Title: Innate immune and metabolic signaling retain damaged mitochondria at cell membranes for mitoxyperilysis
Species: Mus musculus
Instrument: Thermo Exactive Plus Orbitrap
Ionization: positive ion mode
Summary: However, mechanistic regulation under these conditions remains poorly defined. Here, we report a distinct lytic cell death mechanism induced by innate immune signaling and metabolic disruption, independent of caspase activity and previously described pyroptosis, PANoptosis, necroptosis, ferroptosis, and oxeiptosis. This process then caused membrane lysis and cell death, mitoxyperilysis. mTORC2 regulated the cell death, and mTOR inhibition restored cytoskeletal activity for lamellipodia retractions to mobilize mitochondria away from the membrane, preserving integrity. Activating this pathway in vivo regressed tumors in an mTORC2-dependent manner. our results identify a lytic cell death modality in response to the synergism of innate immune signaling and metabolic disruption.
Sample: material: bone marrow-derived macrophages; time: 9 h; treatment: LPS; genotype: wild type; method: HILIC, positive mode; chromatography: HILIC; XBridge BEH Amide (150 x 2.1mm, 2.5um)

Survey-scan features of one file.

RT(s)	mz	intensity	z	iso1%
244	147.1167	2.7e5	-	-
244	193.1221	2.5e5	-	-
244	324.2735	2.4e5	-	-
244	161.1323	2.2e5	-	-
244	372.2734	2.1e5	-	-
247	296.2059	1.9e6	-	-
247	257.1353	1.3e6	-	-
247	391.4935	9.1e5	-	-
247	466.4093	8.0e5	-	-
247	452.3936	7.6e5	-	-
247	462.2883	6.4e5	-	-
247	427.2631	5.8e5	3	90
247	391.7444	4.8e5	-	-
247	175.1327	3.8e5	-	-
247	426.6675	2.1e5	-	-
249	87.0440	2.7e6	-	-
249	521.6564	1.5e6	3	80
249	238.1644	1.4e6	-	-
249	781.9787	1.3e6	2	90
249	252.1800	1.2e6	-	-
249	640.3908	1.2e6	2	80
249	616.0475	1.1e6	3	97
249	243.1197	9.7e5	-	-
249	117.0909	8.0e5	-	-
249	462.5389	6.7e5	-	-
249	370.0315	5.5e5	-	-
249	143.1065	5.2e5	-	-
249	222.1411	4.7e5	-	-
249	302.2317	4.0e5	-	-
249	251.1636	3.7e5	-	-
249	197.1534	3.6e5	-	-
249	533.3343	3.4e5	-	-
249	518.4535	3.2e5	-	-
249	710.4393	3.1e5	3	159
249	712.4105	2.8e5	-	-
249	388.2683	2.7e5	-	-
249	854.5008	2.3e5	-	-
251	460.2532	2.1e6	-	-
251	290.1954	1.8e6	-	-
251	219.1376	7.5e5	-	-
251	265.2003	6.9e5	-	-
251	125.0958	6.8e5	-	-
251	496.4200	6.5e5	-	-
251	310.2578	4.9e5	-	-
251	304.2110	3.4e5	-	-
251	209.1533	3.1e5	-	-
251	392.2631	3.1e5	-	-
251	209.1169	2.9e5	-	-
251	163.1479	2.9e5	-	-
251	346.2213	2.2e5	-	-
253	74.0601	2.8e6	-	-
253	265.1639	2.4e6	1	12
253	220.1459	1.5e6	-	-
253	482.4044	1.2e6	-	-
253	282.1903	8.6e5	-	-
253	318.2266	7.9e5	-	-
253	352.2683	7.6e5	-	-
253	170.1174	6.9e5	-	-
253	127.0752	6.5e5	-	-
253	287.1457	3.5e5	-	-
253	124.1232	3.0e5	-	-
253	179.1428	2.7e5	-	-
253	567.3624	2.5e5	-	-
253	114.0661	2.3e5	-	-
256	137.0960	8.1e5	-	-
256	123.1166	7.5e5	-	-
256	468.3885	7.1e5	-	-
256	295.1896	5.5e5	-	-
256	207.1377	5.1e5	-	-
256	246.1695	3.5e5	-	-
256	169.1221	3.4e5	-	-
256	141.1273	3.2e5	-	-
256	346.2577	3.1e5	-	-
256	207.1587	2.8e5	-	-
256	73.0284	2.3e5	-	-
256	313.2001	2.2e5	-	-
258	229.1542	2.3e6	-	-
258	207.1224	1.8e6	-	-
258	231.1586	1.6e6	-	-
258	187.0963	9.1e5	-	-
258	290.2317	6.5e5	-	-
258	224.1489	6.1e5	-	-
258	136.1120	5.5e5	-	-
258	320.2421	4.8e5	-	-
258	322.2578	4.3e5	-	-
258	223.1688	4.0e5	-	-
258	269.1740	3.7e5	-	-
258	103.0753	3.4e5	-	-
258	390.2840	3.2e5	-	-
258	97.1011	2.9e5	-	-
258	184.1330	2.6e5	-	-
258	231.1738	2.5e5	-	-
258	404.2995	2.2e5	-	-
260	154.1225	2.5e6	-	-
260	112.1120	1.0e6	-	-
260	302.1952	7.3e5	-	-
260	330.2264	3.5e5	-	-
260	233.1167	2.8e5	-	-
260	655.3957	2.3e5	-	-
262	127.1115	1.1e6	-	-
262	526.4305	5.4e5	-	-
262	251.1482	4.2e5	-	-
262	339.1942	3.3e5	-	-
262	73.0648	2.9e5	-	-
265	199.1326	6.1e5	-	-
265	512.4147	5.2e5	-	-
265	221.1532	2.8e5	-	-
267	115.0753	2.7e6	-	-
267	213.1093	2.5e6	-	-
267	119.0853	1.9e6	-	-
267	208.1540	1.4e6	-	-
267	158.0962	1.4e6	-	-
267	215.1273	1.2e6	-	-
267	97.0647	1.2e6	-	-
267	164.1068	9.6e5	-	-
267	181.1221	7.6e5	-	-
267	376.2682	7.6e5	-	-
267	278.1952	6.9e5	-	-
267	173.1170	5.7e5	-	-
267	298.2003	4.9e5	-	-
267	383.1841	4.8e5	-	-
267	401.1946	4.4e5	-	-
267	167.1065	4.2e5	-	-
267	251.1271	4.0e5	-	-
267	446.2525	3.8e5	-	-
267	320.2057	3.4e5	-	-
267	137.1324	3.3e5	-	-
267	348.2733	2.7e5	-	-
267	133.0858	2.7e5	-	-
267	285.1688	2.5e5	-	-
267	259.2049	2.3e5	-	-
269	348.2369	1.2e6	-	-
269	570.4560	5.3e5	-	-
269	111.0803	5.1e5	-	-
269	181.1584	3.0e5	-	-
272	235.1535	1.7e6	-	-
272	556.4405	4.0e5	-	-
272	183.1014	4.0e5	-	-
272	130.1225	2.8e5	-	-
272	165.0908	2.2e5	-	-
274	468.4401	2.7e6	1	31
274	301.2112	1.5e6	-	-
274	133.0646	1.4e6	-	-
274	223.1017	1.3e6	-	-
274	217.1430	1.1e6	-	-
274	336.2370	8.5e5	-	-
274	139.1117	7.4e5	-	-
274	672.4301	6.2e5	3	122
274	866.5510	5.9e5	2	114
274	169.1333	5.7e5	-	-
274	504.8257	5.5e5	-	-
274	112.0868	5.3e5	-	-
274	157.0858	4.6e5	-	-
274	186.1486	4.5e5	-	-
274	334.2213	3.2e5	-	-
274	575.6194	2.3e5	-	-
276	127.0864	1.9e6	-	-
276	724.9635	1.5e6	2	68
276	578.0378	1.2e6	3	87
276	433.7801	1.1e6	2	54
276	434.0310	1.1e6	-	-
276	474.2683	9.6e5	1	24
276	347.6264	4.9e5	-	-
276	504.5752	4.2e5	2	92
276	85.0646	2.9e5	-	-
276	123.0430	2.4e5	-	-
276	199.1690	2.1e5	-	-
278	483.6456	1.8e6	3	111
278	362.9855	1.4e6	-	-
278	124.0505	1.2e6	-	-
278	583.8773	1.0e6	-	-
278	290.5898	5.5e5	-	-
278	531.6599	3.1e5	-	-
278	247.2414	2.4e5	-	-
281	389.2525	2.0e6	3	68
281	331.2079	1.1e6	-	-
281	330.2264	1.1e6	-	-
281	292.1912	5.8e5	-	-
281	324.2733	4.3e5	-	-
281	292.4421	4.2e5	-	-
281	363.7381	3.0e5	-	-
283	294.8601	3.0e6	3	46
283	846.4380	2.6e6	1	47
283	442.2884	2.4e6	2	27
283	530.3105	2.3e6	1	31
283	135.0803	1.9e6	-	-
283	117.0909	1.8e6	-	-
283	527.3107	1.5e6	-	-
283	473.2636	1.3e6	-	-
283	175.1327	1.2e6	-	-
283	437.1922	1.1e6	1	25
283	428.2419	7.1e5	-	-
283	397.1996	5.7e5	-	-
283	326.2526	5.7e5	-	-
283	581.3571	5.4e5	-	-
283	413.1947	5.1e5	-	-
283	571.3362	4.6e5	-	-
283	295.1166	4.3e5	-	-
283	233.1742	3.5e5	-	-
283	403.8610	2.9e5	-	-
283	147.0789	2.5e5	-	-
283	592.7133	2.1e5	-	-
283	200.0929	2.1e5	-	-
285	222.1695	1.1e6	-	-
285	135.1014	7.5e5	-	-
285	312.2887	5.2e5	-	-
285	134.0711	4.0e5	-	-
285	515.2743	2.8e5	-	-
285	434.5327	2.6e5	-	-
287	358.2577	1.9e6	-	-
287	294.1903	1.4e6	-	-
287	138.0913	1.4e6	-	-
287	363.2364	1.2e6	-	-
287	372.2187	6.9e5	-	-
287	363.4874	6.2e5	-	-
287	153.1145	5.0e5	-	-
287	404.2626	3.8e5	-	-
287	290.7906	3.6e5	-	-
287	193.1384	2.5e5	-	-
287	371.3143	2.3e5	-	-
287	189.1128	2.2e5	-	-
287	162.0853	2.1e5	-	-
290	360.2370	3.0e6	-	-
290	583.3756	1.5e6	-	-
290	389.5872	1.4e6	-	-
290	297.1324	7.1e5	-	-
290	463.8000	4.6e5	-	-
290	498.3212	4.5e5	3	87
290	309.5353	4.0e5	-	-
290	373.9921	2.9e5	-	-
290	74.1030	2.9e5	-	-
290	434.3102	2.9e5	-	-
290	403.9281	2.2e5	-	-
290	153.1466	2.1e5	-	-
292	180.1017	1.3e6	-	-
292	460.2533	9.2e5	-	-
292	266.1955	7.4e5	-	-
292	127.1309	4.2e5	-	-
292	171.1377	4.0e5	-	-
292	294.2266	2.7e5	-	-
292	74.0895	2.6e5	-	-
294	199.1439	2.3e6	-	-
294	158.1538	1.8e6	-	-
294	170.1537	6.7e5	-	-
294	324.6198	4.2e5	-	-
294	252.1652	4.1e5	-	-
296	244.1901	2.0e6	-	-
296	635.3648	1.8e6	-	-
296	322.2108	8.0e5	-	-
296	456.7922	7.5e5	-	-
296	394.2788	6.7e5	-	-
296	405.2720	6.7e5	-	-
296	405.5229	6.5e5	-	-
296	540.0281	6.3e5	3	95
296	324.4189	3.7e5	-	-
296	743.4298	3.5e5	-	-
296	809.5361	3.3e5	-	-
296	148.1119	3.1e5	-	-
296	134.0963	2.7e5	-	-
296	247.2161	2.4e5	-	-
299	164.0738	2.2e6	-	-
299	86.0963	1.9e6	-	-
299	243.1697	1.4e6	-	-
299	445.6349	1.3e6	3	89
299	334.7284	5.5e5	-	-
299	380.2995	3.3e5	-	-
299	493.6492	3.2e5	-	-
299	97.0396	3.1e5	-	-
299	668.9516	2.9e5	-	-
301	176.1054	3.0e6	-	-
301	125.0838	2.6e6	-	-
301	135.0789	1.9e6	-	-
301	124.0762	1.7e6	-	-
301	120.0555	1.4e6	-	-
301	351.3219	1.4e6	-	-
301	380.2631	1.2e6	-	-
301	113.0596	8.7e5	-	-
301	324.2006	5.7e5	-	-
301	112.0630	4.9e5	-	-
301	329.1574	3.1e5	-	-
301	108.0806	3.0e5	-	-
301	203.1118	2.4e5	-	-
303	69.0699	2.9e6	-	-
303	340.2682	2.4e6	1	15
303	161.1170	1.5e6	-	-
303	351.2421	1.1e6	3	70
303	271.1533	8.6e5	-	-
303	306.1902	6.7e5	-	-
303	317.1924	6.2e5	-	-
303	474.2478	5.8e5	-	-
303	219.1586	4.9e5	-	-
303	230.2109	4.8e5	-	-
303	169.0856	2.5e5	-	-
305	125.0821	2.8e6	-	-
305	161.0820	2.5e6	-	-
305	238.1544	5.6e5	-	-
305	299.2936	4.5e5	-	-
305	80.0494	3.5e5	-	-
308	185.1283	2.9e6	-	-
308	127.0864	1.8e6	-	-
308	172.1330	8.3e5	-	-
308	102.0912	6.1e5	-	-
308	310.2578	3.5e5	-	-
308	282.1803	3.4e5	-	-
308	82.0650	2.6e5	-	-
308	135.1041	2.1e5	-	-
310	128.1069	1.5e6	-	-
310	95.0855	1.5e6	-	-
310	111.0804	1.4e6	-	-
310	99.0803	1.4e6	-	-
310	272.1849	1.4e6	-	-
310	153.1273	7.4e5	-	-
310	385.2727	6.6e5	-	-
312	115.0753	3.0e6	-	-
312	121.1011	2.8e6	-	-
312	137.0960	2.7e6	-	-
312	155.1065	2.7e6	-	-
312	157.0837	2.6e6	-	-
312	453.1876	2.6e6	-	-
312	99.0440	2.5e6	-	-
312	181.1221	2.1e6	-	-
312	173.2011	2.1e6	-	-
312	118.0650	1.9e6	-	-
312	139.1117	1.7e6	-	-
312	123.1167	1.6e6	-	-
312	255.1585	1.6e6	-	-
312	155.1178	1.4e6	-	-
312	165.1120	1.4e6	-	-
312	141.0909	1.4e6	-	-
312	109.1011	1.3e6	-	-
312	195.1378	1.3e6	-	-
312	526.3591	1.3e6	-	-
312	139.0752	1.2e6	-	-
312	138.1277	1.1e6	-	-
312	360.2370	1.1e6	1	19
312	127.1228	1.1e6	-	-
312	281.1377	1.0e6	-	-
312	171.1854	9.6e5	-	-
312	179.1065	9.0e5	-	-
312	211.1326	8.5e5	-	-
312	153.0909	8.5e5	-	-
312	157.1222	8.3e5	-	-
312	165.1384	8.0e5	-	-
312	128.1181	7.9e5	-	-
312	171.1014	7.9e5	-	-
312	131.0702	7.3e5	-	-
312	269.1742	7.1e5	-	-
312	151.1117	6.7e5	-	-
312	100.0756	6.7e5	-	-
312	163.1116	6.4e5	-	-
312	194.1538	6.0e5	-	-
312	166.1225	5.1e5	-	-
312	156.1382	4.9e5	-	-
312	173.1171	4.9e5	-	-
312	104.1068	3.9e5	-	-
314	159.1490	3.1e6	-	-
314	132.1018	3.1e6	-	-
314	260.1673	2.7e6	-	-
314	129.0545	2.5e6	-	-
314	272.1373	2.3e6	-	-
314	143.1542	2.2e6	-	-
314	119.0855	2.0e6	-	-
314	372.2921	1.9e6	-	-
314	258.1694	1.9e6	-	-
314	143.1178	1.7e6	-	-
314	302.1639	1.5e6	-	-
314	184.1807	1.3e6	-	-
314	199.1565	1.3e6	-	-
314	209.1511	1.2e6	-	-
314	186.1249	8.0e5	-	-
314	107.0855	7.7e5	-	-
314	448.2895	7.4e5	-	-
314	111.0440	6.8e5	-	-
314	74.1133	6.8e5	-	-
314	228.2065	6.0e5	-	-
314	90.0913	5.8e5	-	-
314	181.1697	3.6e5	-	-
316	808.5818	2.5e6	-	-
316	730.5360	2.3e6	1	35
316	116.0818	2.2e6	-	-
316	133.0859	1.7e6	-	-
316	806.5664	1.6e6	1	45
316	754.5328	1.5e6	1	42
316	393.2085	1.5e6	-	-
316	746.5679	1.5e6	1	50
316	184.0732	1.4e6	-	-
316	746.6038	1.4e6	1	42
316	783.5690	1.3e6	-	-
316	724.5252	1.2e6	1	52
316	788.6123	9.5e5	1	46
316	240.0451	9.4e5	-	-
316	718.5721	9.2e5	-	-
316	756.5503	9.0e5	-	-
316	834.5990	8.7e5	-	-
316	177.1121	8.1e5	-	-
316	134.1174	8.0e5	-	-
316	187.1803	7.7e5	-	-
316	744.5879	7.2e5	-	-
316	768.5505	6.9e5	-	-
316	766.5343	5.0e5	-	-
